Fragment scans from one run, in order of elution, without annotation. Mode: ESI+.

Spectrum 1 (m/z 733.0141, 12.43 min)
> 731.450=8
> 730.626=14
> 730.553=18
> 729.232=7
> 467.420=9
> 371.217=7
> 339.327=10
> 339.274=10
> 325.270=8
> 309.276=100
> 308.263=17
> 307.259=54
> 300.244=9
> 297.281=13
> 297.237=7
> 285.826=9
> 284.262=9
> 283.261=25
> 265.161=10
> 255.230=76
> 215.169=7
> 195.097=9
> 189.161=9
> 187.151=10
> 184.065=7
> 177.113=8
> 137.124=7
> 123.115=8

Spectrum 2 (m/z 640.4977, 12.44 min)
> 640.498=100
> 638.607=9
> 638.537=37
> 637.536=64
> 637.451=4
> 619.536=3
> 604.553=4
> 473.807=4
> 361.417=3
> 360.258=5
> 359.250=15
> 358.264=3
> 356.348=3
> 343.226=4
> 340.122=4
> 339.282=10
> 338.276=17
> 337.269=22
> 337.107=9
> 334.303=3
> 327.193=9
> 325.201=14
> 303.226=12
> 265.279=3
> 179.107=5
> 167.144=4
> 155.105=4
> 89.053=3

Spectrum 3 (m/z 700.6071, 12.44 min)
> 698.560=28
> 697.556=44
> 308.264=20
> 307.261=100
> 133.082=4
> 123.114=5
> 97.095=4

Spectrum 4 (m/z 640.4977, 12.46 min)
> 640.499=100
> 638.538=28
> 637.538=42
> 637.471=2
> 359.253=14
> 355.284=3
> 353.227=3
> 340.295=2
> 338.289=3
> 338.103=4
> 337.271=27
> 337.101=7
> 325.195=2
> 317.193=3
> 309.282=2
> 307.255=3
> 303.229=7
> 267.207=2
> 266.250=2
> 265.249=3
> 162.130=3
> 140.117=2
> 137.127=3
> 128.055=3
> 120.085=3
> 95.079=3

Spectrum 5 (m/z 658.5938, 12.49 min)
> 656.742=7
> 655.531=49
> 377.317=7
> 377.265=9
> 343.215=12
> 333.182=7
> 331.311=7
> 321.237=10
> 317.171=23
> 313.288=7
> 310.274=25
> 309.273=94
> 308.266=19
> 307.260=100
> 292.161=10
> 290.253=7
> 286.210=7
> 281.258=7
> 249.111=11
> 247.200=7
> 192.106=9
> 177.103=7
> 175.107=7
> 150.137=9
> 135.112=9
> 109.097=12
> 97.041=9
> 89.053=9

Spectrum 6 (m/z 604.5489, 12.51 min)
> 602.515=4
> 432.382=5
> 371.233=6
> 365.125=10
> 363.291=6
> 338.107=6
> 321.241=4
> 309.292=5
> 299.266=6
> 299.184=4
> 285.275=5
> 284.260=11
> 283.260=19
> 269.240=5
> 263.230=7
> 260.085=5
> 257.231=11
> 256.232=7
> 255.268=4
> 255.229=100
> 253.207=6
> 227.141=4
> 177.111=6
> 169.077=4
> 127.087=5
> 121.096=6
> 95.081=6
> 95.069=4

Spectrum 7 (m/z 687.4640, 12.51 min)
> 687.462=20
> 685.548=8
> 685.434=100
> 679.463=6
> 621.412=5
> 563.378=12
> 554.365=5
> 524.348=4
> 506.335=8
> 505.344=15
> 495.318=7
> 467.301=10
> 438.792=6
> 389.248=8
> 383.367=5
> 379.240=4
> 339.323=5
> 310.285=8
> 309.276=22
> 307.261=19
> 302.212=5
> 297.276=7
> 283.259=7
> 267.175=5
> 233.177=9
> 197.112=4
> 186.122=5
> 157.117=4

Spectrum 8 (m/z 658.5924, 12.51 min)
> 656.601=9
> 656.516=9
> 656.466=5
> 655.532=25
> 619.400=5
> 377.256=5
> 353.258=5
> 343.208=4
> 339.292=5
> 321.241=7
> 317.166=21
> 311.282=4
> 310.282=11
> 309.276=72
> 308.268=24
> 307.261=100
> 305.239=5
> 285.182=5
> 284.261=5
> 281.243=4
> 251.202=5
> 245.219=5
> 159.114=7
> 118.095=5
> 109.097=5
> 89.051=4

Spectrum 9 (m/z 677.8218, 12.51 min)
> 664.460=25
> 663.452=100
> 608.395=15
> 607.385=36
> 604.403=5
> 599.496=7
> 563.368=10
> 551.336=10
> 505.333=6
> 459.374=6
> 448.289=5
> 425.303=6
> 366.135=33
> 365.134=97
> 349.256=5
> 338.106=7
> 337.267=16
> 337.104=22
> 309.275=7
> 291.216=6
> 283.258=5
> 281.246=9
> 274.184=5
> 233.170=11
> 175.129=10
> 118.090=8
> 117.084=7
> 108.077=6

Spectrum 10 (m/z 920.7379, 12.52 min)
> 920.742=11
> 918.688=12
> 917.725=14
> 917.669=19
> 916.753=13
> 908.003=8
> 866.324=8
> 849.526=10
> 733.926=8
> 720.370=8
> 503.292=9
> 421.353=8
> 310.279=35
> 309.275=81
> 308.266=19
> 307.262=100
> 291.256=9
> 263.241=9
> 240.152=8
> 177.124=8
> 161.127=8
> 151.107=9
> 143.102=14
> 133.095=8
> 133.081=9
> 123.113=11
> 117.087=11
> 81.065=9

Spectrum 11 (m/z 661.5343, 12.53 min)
> 661.537=100
> 659.516=17
> 608.388=5
> 607.385=10
> 565.418=2
> 552.335=6
> 551.329=24
> 547.427=2
> 496.269=10
> 495.265=27
> 439.195=5
> 379.226=2
> 368.364=2
> 347.157=2
> 338.357=2
> 337.268=2
> 329.207=2
> 311.272=2
> 310.279=8
> 309.275=19
> 308.267=2
> 307.259=3
> 267.232=2
> 254.281=2
> 251.030=2
> 207.129=2
> 177.115=2
> 169.118=2

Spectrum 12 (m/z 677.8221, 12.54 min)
> 664.455=31
> 663.452=100
> 621.420=6
> 608.396=13
> 607.389=63
> 552.329=7
> 551.330=17
> 495.263=6
> 447.289=6
> 366.133=13
> 365.135=51
> 338.104=5
> 337.104=23
> 309.273=6
> 283.260=5
> 281.246=7
> 233.168=9
> 175.127=4
> 157.119=4
> 117.088=6

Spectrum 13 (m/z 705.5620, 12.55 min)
> 705.563=100
> 703.559=2
> 685.427=1
> 664.451=2
> 663.457=3
> 641.502=1
> 640.496=13
> 639.494=27
> 608.390=1
> 607.387=4
> 552.328=2
> 551.328=4
> 495.263=3
> 366.136=2
> 365.130=7
> 309.270=2
> 308.267=4
> 307.259=4
> 255.235=1
> 207.133=2

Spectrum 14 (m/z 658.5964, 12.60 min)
> 656.554=5
> 656.502=6
> 655.536=11
> 654.552=6
> 551.331=8
> 439.206=6
> 371.254=5
> 317.170=5
> 311.291=7
> 310.279=7
> 309.276=44
> 308.267=27
> 307.262=100
> 121.097=5

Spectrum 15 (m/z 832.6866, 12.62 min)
> 832.682=28
> 830.612=11
> 830.232=4
> 829.618=18
> 549.428=4
> 439.338=4
> 421.358=5
> 414.296=4
> 312.300=8
> 311.294=12
> 310.276=6
> 309.274=14
> 308.268=18
> 307.260=100
> 239.124=4
> 216.928=4
> 183.210=8
> 173.074=5
> 172.065=6
> 167.144=7
> 166.094=4
> 163.067=4
> 133.087=11

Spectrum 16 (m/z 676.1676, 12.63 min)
> 674.589=4
> 673.538=13
> 664.442=5
> 663.453=63
> 622.425=5
> 607.396=35
> 551.326=19
> 505.335=6
> 475.353=6
> 389.251=5
> 366.136=8
> 365.134=100
> 337.102=31
> 335.265=5
> 310.276=6
> 309.277=24
> 291.210=8
> 282.255=7
> 281.249=8
> 251.183=6
> 233.176=9
> 175.131=14
> 157.130=4
> 117.087=17

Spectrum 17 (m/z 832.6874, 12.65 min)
> 832.690=23
> 830.624=11
> 829.618=15
> 670.456=7
> 531.401=6
> 483.375=6
> 420.357=6
> 379.310=6
> 311.288=19
> 309.271=11
> 308.262=28
> 308.169=5
> 307.259=100
> 289.263=9
> 259.165=8
> 257.153=7
> 233.170=9
> 227.225=6
> 196.134=5
> 177.142=5
> 173.068=6
> 153.079=8
> 139.068=5
> 133.082=15
> 131.069=6
> 123.110=6
> 109.100=7
> 89.055=5

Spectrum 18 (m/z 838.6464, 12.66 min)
> 838.641=100
> 836.738=7
> 835.650=17
> 679.456=8
> 625.396=8
> 515.335=9
> 510.313=8
> 439.274=8
> 413.282=7
> 383.243=7
> 312.295=25
> 311.296=65
> 309.277=11
> 308.272=9
> 284.270=12
> 233.180=7
> 226.946=7
> 207.140=8
> 195.121=7
> 177.110=22
> 173.145=8
> 168.105=7
> 163.069=7
> 157.081=11
> 133.087=14
> 127.142=8
> 119.076=9
> 111.036=8

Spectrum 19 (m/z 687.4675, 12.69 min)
> 687.467=35
> 685.536=9
> 685.432=100
> 680.468=7
> 679.456=16
> 622.426=6
> 621.420=13
> 564.378=7
> 563.368=10
> 525.350=7
> 506.341=7
> 505.336=14
> 496.334=8
> 487.319=5
> 467.309=7
> 448.297=6
> 447.295=20
> 438.286=9
> 409.264=7
> 389.248=17
> 313.196=6
> 273.188=6
> 233.174=15
> 215.146=5
> 186.120=11
> 175.129=14
> 157.118=9
> 117.087=12

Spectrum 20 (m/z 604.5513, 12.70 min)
> 366.134=5
> 365.136=10
> 283.260=16
> 261.104=5
> 256.230=21
> 255.229=100

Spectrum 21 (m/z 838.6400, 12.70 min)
> 838.641=70
> 836.720=21
> 836.622=8
> 835.676=10
> 737.495=7
> 699.482=6
> 679.607=6
> 639.493=5
> 531.371=5
> 413.374=6
> 378.205=5
> 348.192=5
> 312.293=22
> 311.293=100
> 283.277=7
> 269.240=10
> 255.232=5
> 255.204=6
> 247.129=6
> 244.162=5
> 234.175=5
> 226.943=8
> 202.065=6
> 177.117=6
> 158.958=11
> 139.106=5
> 117.088=6
> 99.046=6

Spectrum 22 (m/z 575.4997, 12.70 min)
> 575.499=100
> 573.475=6
> 573.395=5
> 573.298=7
> 572.467=6
> 367.143=6
> 366.135=5
> 365.132=18
> 349.099=5
> 338.120=7
> 337.103=25
> 310.283=7
> 309.273=19
> 306.212=4
> 290.177=4
> 261.242=5
> 261.106=27
> 164.116=4
> 95.081=5

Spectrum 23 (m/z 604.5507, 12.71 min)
> 365.136=11
> 295.202=5
> 291.195=6
> 283.258=11
> 256.231=17
> 255.229=100

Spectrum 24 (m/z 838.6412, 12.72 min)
> 838.639=83
> 836.709=37
> 836.646=12
> 835.644=18
> 786.058=8
> 783.515=10
> 758.012=9
> 416.319=9
> 311.290=100
> 309.277=9
> 307.262=21
> 283.258=14
> 273.190=10
> 270.247=12
> 269.247=13
> 239.176=16
> 239.152=8
> 226.946=8
> 183.209=12
> 177.118=9
> 175.144=10
> 164.080=9
> 158.960=29
> 135.099=9
> 121.096=8
> 111.090=11
> 107.082=8
> 97.098=10

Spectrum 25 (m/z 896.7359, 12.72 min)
> 896.733=67
> 894.685=8
> 894.578=11
> 888.086=8
> 839.643=7
> 697.494=7
> 685.445=10
> 639.496=8
> 595.396=8
> 513.355=8
> 438.276=8
> 413.389=8
> 394.225=7
> 389.258=7
> 364.240=12
> 326.229=11
> 310.274=12
> 309.276=28
> 284.266=15
> 283.260=100
> 265.155=7
> 253.148=7
> 247.167=9
> 233.175=10
> 221.133=9
> 209.149=7
> 193.120=7
> 175.139=7

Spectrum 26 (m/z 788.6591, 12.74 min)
> 788.657=14
> 786.588=16
> 785.608=13
> 445.229=9
> 311.294=11
> 309.274=20
> 308.266=17
> 307.260=100
> 184.067=4
> 127.140=4
> 125.077=4
> 124.083=16

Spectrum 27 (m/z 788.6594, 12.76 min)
> 788.659=21
> 786.589=15
> 785.590=19
> 723.619=4
> 639.485=6
> 446.221=4
> 445.232=8
> 311.290=16
> 310.283=9
> 309.280=14
> 308.267=13
> 307.259=100
> 283.260=6
> 221.146=4
> 184.072=17
> 131.082=5
> 125.087=5
> 124.083=8

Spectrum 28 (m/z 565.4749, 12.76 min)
> 565.477=100
> 563.440=3
> 563.409=3
> 563.371=6
> 518.432=4
> 432.314=4
> 325.199=5
> 313.306=4
> 311.309=4
> 311.274=4
> 310.304=4
> 308.289=4
> 295.212=6
> 284.302=3
> 265.241=4
> 264.261=8
> 262.217=3
> 257.223=3
> 223.088=3
> 167.135=3
> 95.079=4

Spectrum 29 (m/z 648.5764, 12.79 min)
> 338.107=12
> 337.103=100
> 297.276=4
> 283.264=5
> 255.228=39

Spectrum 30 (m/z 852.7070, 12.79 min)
> 852.705=37
> 850.698=15
> 849.721=16
> 809.497=7
> 782.606=8
> 639.490=15
> 539.455=13
> 439.286=7
> 422.387=9
> 413.252=9
> 363.253=7
> 337.112=10
> 329.309=8
> 327.279=8
> 309.276=17
> 307.258=10
> 284.263=12
> 283.261=100
> 283.171=11
> 244.118=7
> 228.235=7
> 227.233=13
> 207.131=10
> 193.184=7
> 177.110=8
> 173.126=7
> 173.060=8
> 125.129=7

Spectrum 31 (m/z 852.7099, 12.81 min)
> 852.711=37
> 850.676=9
> 849.644=10
> 843.603=4
> 836.690=6
> 822.567=5
> 776.979=5
> 582.457=5
> 566.431=5
> 565.429=7
> 558.202=5
> 540.453=5
> 539.452=7
> 366.159=5
> 339.261=5
> 337.104=23
> 327.293=8
> 309.274=13
> 307.254=7
> 295.201=5
> 283.260=100
> 281.196=6
> 271.270=6
> 223.163=5
> 215.144=5
> 183.093=5
> 161.113=5
> 133.081=14

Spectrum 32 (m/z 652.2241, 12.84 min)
> 338.108=27
> 337.104=100
> 307.262=13

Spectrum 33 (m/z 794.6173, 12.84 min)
> 794.619=100
> 792.695=20
> 791.775=12
> 791.622=11
> 639.493=10
> 555.429=9
> 453.338=10
> 401.269=12
> 364.980=9
> 337.317=11
> 315.290=11
> 312.308=14
> 311.292=88
> 310.280=9
> 309.272=37
> 308.262=21
> 307.255=21
> 284.279=12
> 283.261=33
> 269.245=12
> 251.160=15
> 227.182=9
> 223.119=11
> 177.109=19
> 175.028=9
> 165.010=10
> 158.960=9
> 152.113=11

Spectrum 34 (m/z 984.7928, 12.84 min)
> 984.790=58
> 982.733=14
> 982.015=10
> 981.757=13
> 981.390=9
> 916.631=8
> 815.799=9
> 782.597=8
> 509.388=8
> 485.358=9
> 444.540=9
> 416.264=8
> 365.135=7
> 337.116=11
> 311.281=13
> 310.276=13
> 309.276=29
> 309.187=8
> 298.915=8
> 284.263=22
> 283.298=10
> 283.258=100
> 204.990=9
> 161.126=9
> 159.139=10
> 133.082=14
> 113.131=11
> 97.099=8

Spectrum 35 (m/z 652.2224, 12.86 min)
> 338.105=18
> 337.102=100
> 307.262=13
> 255.229=4

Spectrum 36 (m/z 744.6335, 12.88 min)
> 744.632=7
> 742.568=8
> 741.556=9
> 607.465=14
> 325.210=7
> 311.290=5
> 309.272=7
> 308.263=24
> 307.261=100

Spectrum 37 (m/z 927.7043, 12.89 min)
> 927.712=95
> 925.801=9
> 925.760=10
> 925.695=32
> 924.757=15
> 627.484=10
> 611.474=16
> 586.497=13
> 585.499=15
> 582.456=11
> 547.428=11
> 541.456=10
> 539.362=9
> 406.387=11
> 367.139=13
> 366.142=45
> 365.135=68
> 310.281=37
> 309.276=100
> 307.258=25
> 292.272=9
> 283.259=37
> 216.921=9
> 178.113=11
> 160.964=11
> 146.101=9
> 123.076=10
> 117.086=10

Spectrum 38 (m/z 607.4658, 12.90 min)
> 607.466=52
> 605.452=6
> 366.141=8
> 328.228=11
> 327.225=90
> 326.211=18
> 325.208=100
> 307.258=4
> 283.261=7
> 256.235=11
> 255.230=42

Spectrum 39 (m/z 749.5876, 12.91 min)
> 749.591=100
> 747.583=15
> 746.593=3
> 746.513=3
> 701.529=4
> 681.477=4
> 608.418=2
> 607.463=10
> 585.484=3
> 382.279=3
> 377.231=3
> 312.296=4
> 311.293=32
> 309.277=3
> 308.265=13
> 307.260=13
> 284.176=2
> 283.266=8
> 277.071=3
> 269.241=11
> 255.226=5
> 213.157=3
> 184.068=4
> 153.077=2
> 151.075=3
> 137.128=4
> 111.075=3
> 107.082=3

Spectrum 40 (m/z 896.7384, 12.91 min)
> 896.739=42
> 586.483=5
> 585.481=17
> 338.104=4
> 337.104=25
> 310.275=5
> 309.280=13
> 284.267=25
> 283.260=100

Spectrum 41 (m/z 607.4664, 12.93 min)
> 607.467=65
> 328.230=18
> 327.225=91
> 326.212=21
> 325.208=100
> 283.264=4
> 256.235=19
> 255.229=46

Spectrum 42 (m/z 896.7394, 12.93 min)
> 896.743=29
> 586.491=8
> 585.483=18
> 338.107=11
> 337.103=42
> 315.285=4
> 309.275=12
> 284.263=17
> 283.261=100

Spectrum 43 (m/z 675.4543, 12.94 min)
> 673.572=5
> 673.534=6
> 672.536=5
> 609.471=8
> 608.469=45
> 607.466=85
> 365.134=100
> 337.104=61
> 328.230=15
> 327.227=47
> 326.213=9
> 325.209=60
> 310.284=6
> 309.276=15
> 307.260=4
> 189.125=4
> 184.069=8
> 105.065=7

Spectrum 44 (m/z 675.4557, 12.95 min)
> 673.530=5
> 672.522=5
> 609.470=8
> 608.468=43
> 607.466=100
> 397.290=4
> 366.141=7
> 365.134=84
> 361.234=7
> 337.103=41
> 328.232=11
> 327.224=41
> 326.210=13
> 325.209=69
> 309.283=8
> 281.247=5

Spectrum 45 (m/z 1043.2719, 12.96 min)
> 1043.271=100
> 853.589=21
> 732.552=21
> 679.455=31
> 650.463=21
> 621.428=23
> 563.897=19
> 505.342=46
> 447.293=40
> 407.301=24
> 386.790=25
> 360.242=19
> 331.226=21
> 309.230=24
> 302.206=32
> 291.221=30
> 273.186=31
> 270.705=20
> 264.173=20
> 233.174=62
> 217.175=31
> 216.152=23
> 197.104=19
> 191.125=20
> 175.129=27
> 159.136=40
> 157.119=62
> 117.088=76

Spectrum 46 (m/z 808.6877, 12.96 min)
> 808.687=17
> 806.642=5
> 805.568=4
> 608.470=8
> 607.468=23
> 550.426=4
> 309.274=7
> 307.260=4
> 284.270=12
> 283.261=100
> 235.788=4
> 175.134=5
> 133.079=5
> 123.095=4
> 117.088=8

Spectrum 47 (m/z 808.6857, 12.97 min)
> 808.685=22
> 806.611=6
> 805.681=4
> 609.453=5
> 608.465=7
> 607.466=23
> 309.270=7
> 284.266=15
> 283.261=100
> 177.110=5
> 175.130=6
> 117.087=10
> 115.071=4

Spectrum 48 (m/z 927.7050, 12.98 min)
> 927.706=44
> 925.751=7
> 924.764=7
> 923.757=12
> 586.486=6
> 585.485=12
> 366.137=20
> 365.134=100
> 310.281=14
> 309.277=20
> 133.083=5

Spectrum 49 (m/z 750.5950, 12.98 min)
> 750.593=100
> 748.667=11
> 748.595=20
> 747.602=15
> 747.567=15
> 708.512=12
> 702.531=11
> 701.492=18
> 608.463=11
> 607.469=25
> 467.271=13
> 463.311=8
> 463.269=10
> 441.248=7
> 423.220=8
> 325.204=24
> 320.219=7
> 312.302=15
> 311.291=94
> 298.138=8
> 283.260=19
> 269.240=9
> 220.186=9
> 217.192=7
> 168.079=10
> 164.001=12
> 123.113=9
> 95.081=8

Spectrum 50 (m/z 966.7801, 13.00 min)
> 966.778=71
> 964.685=9
> 964.114=8
> 963.694=7
> 963.619=5
> 685.522=5
> 493.389=6
> 485.381=6
> 447.218=6
> 441.367=7
> 347.208=5
> 313.271=7
> 311.291=7
> 310.277=22
> 309.278=100
> 291.268=7
> 265.166=6
> 227.232=5
> 226.949=8
> 221.139=6
> 207.194=5
> 195.136=5
> 193.156=6
> 184.213=6
> 183.207=9
> 177.105=5
> 133.080=14
> 117.091=5

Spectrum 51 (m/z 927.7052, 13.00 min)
> 927.717=35
> 925.712=6
> 924.764=6
> 923.752=7
> 585.482=5
> 366.139=12
> 365.134=100
> 311.287=5
> 310.281=20
> 309.276=22

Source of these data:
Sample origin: Homo sapiens
Acquired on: maXis
Study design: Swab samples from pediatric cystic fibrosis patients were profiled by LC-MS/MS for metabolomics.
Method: maXis LC-MS/MS
Clinical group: pediatric cystic fibrosis
Title: Pediatric CF samples
Keywords: Cystic fibrosis, pediatric
